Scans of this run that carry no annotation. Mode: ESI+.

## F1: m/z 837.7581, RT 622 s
mz:59.0634 ab:3.5 | mz:523.4713 ab:7.6 | mz:538.4991 ab:2.1 | mz:549.4851 ab:11.5 | mz:551.5015 ab:5.9 | mz:563.4930 ab:3.6 | mz:564.4963 ab:2.2 | mz:577.5162 ab:11.4 | mz:579.5161 ab:2.2 | mz:837.7526 ab:100.0

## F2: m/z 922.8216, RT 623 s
mz:311.2365 ab:6.5 | mz:575.5014 ab:10.9 | mz:577.5170 ab:100.0 | mz:601.5176 ab:8.3 | mz:623.5011 ab:28.2 | mz:649.5165 ab:30.0 | mz:905.7549 ab:20.4

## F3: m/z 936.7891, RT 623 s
mz:577.5190 ab:4.0 | mz:589.5167 ab:7.3 | mz:591.5341 ab:9.9 | mz:603.5298 ab:3.4 | mz:615.5365 ab:3.7 | mz:637.5151 ab:4.9 | mz:649.5123 ab:5.0 | mz:854.7249 ab:56.6 | mz:919.7646 ab:5.6 | mz:936.7916 ab:100.0

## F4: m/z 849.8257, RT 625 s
mz:549.4858 ab:54.2 | mz:550.4890 ab:72.8 | mz:551.5008 ab:47.9 | mz:552.5040 ab:66.3 | mz:575.5005 ab:73.4 | mz:576.5036 ab:100.0 | mz:577.5165 ab:38.0 | mz:578.5191 ab:59.7 | mz:604.5373 ab:24.3 | mz:832.7433 ab:10.7

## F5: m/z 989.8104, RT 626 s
mz:59.0636 ab:3.4 | mz:575.4918 ab:3.8 | mz:577.5158 ab:4.5 | mz:613.8763 ab:3.7 | mz:904.7584 ab:3.5 | mz:907.7498 ab:28.0 | mz:929.7049 ab:31.9 | mz:929.7498 ab:3.4 | mz:930.7922 ab:3.9 | mz:989.8216 ab:100.0

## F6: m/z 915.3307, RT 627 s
mz:609.8627 ab:11.0 | mz:610.8688 ab:80.3 | mz:611.8757 ab:82.6 | mz:612.8817 ab:59.1 | mz:613.8875 ab:25.4 | mz:614.8903 ab:3.8 | mz:915.3244 ab:100.0

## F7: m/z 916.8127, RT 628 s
mz:59.0637 ab:10.7 | mz:610.8688 ab:5.3 | mz:611.8752 ab:54.2 | mz:612.8813 ab:100.0 | mz:613.8881 ab:58.2 | mz:614.8918 ab:6.1 | mz:916.8049 ab:40.4

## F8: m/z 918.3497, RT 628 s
mz:611.9068 ab:5.5 | mz:612.8810 ab:34.8 | mz:613.8859 ab:100.0 | mz:614.8937 ab:32.2 | mz:918.3416 ab:63.2

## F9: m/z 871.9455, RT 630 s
mz:572.5728 ab:100.0 | mz:574.4966 ab:23.8 | mz:574.5951 ab:72.2 | mz:598.5978 ab:20.9 | mz:600.5069 ab:21.3 | mz:600.5964 ab:15.1 | mz:813.6420 ab:33.9 | mz:854.7391 ab:15.4 | mz:854.7642 ab:14.0 | mz:854.8375 ab:21.4

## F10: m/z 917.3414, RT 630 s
mz:611.8771 ab:21.0 | mz:612.8811 ab:100.0 | mz:613.8883 ab:76.3 | mz:614.8938 ab:13.2 | mz:917.3376 ab:89.5

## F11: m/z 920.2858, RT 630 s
mz:613.8894 ab:37.8 | mz:614.8931 ab:92.7 | mz:615.8962 ab:100.0 | mz:616.8959 ab:5.4

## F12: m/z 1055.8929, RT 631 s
mz:421.1999 ab:5.8 | mz:477.2605 ab:7.6 | mz:533.3232 ab:8.7 | mz:757.6074 ab:17.9 | mz:785.5989 ab:100.0 | mz:1055.8872 ab:56.8

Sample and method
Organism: Homo sapiens
Material: fasted plasma
Method: positive mode QTOF
Clinical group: healthy control
Study: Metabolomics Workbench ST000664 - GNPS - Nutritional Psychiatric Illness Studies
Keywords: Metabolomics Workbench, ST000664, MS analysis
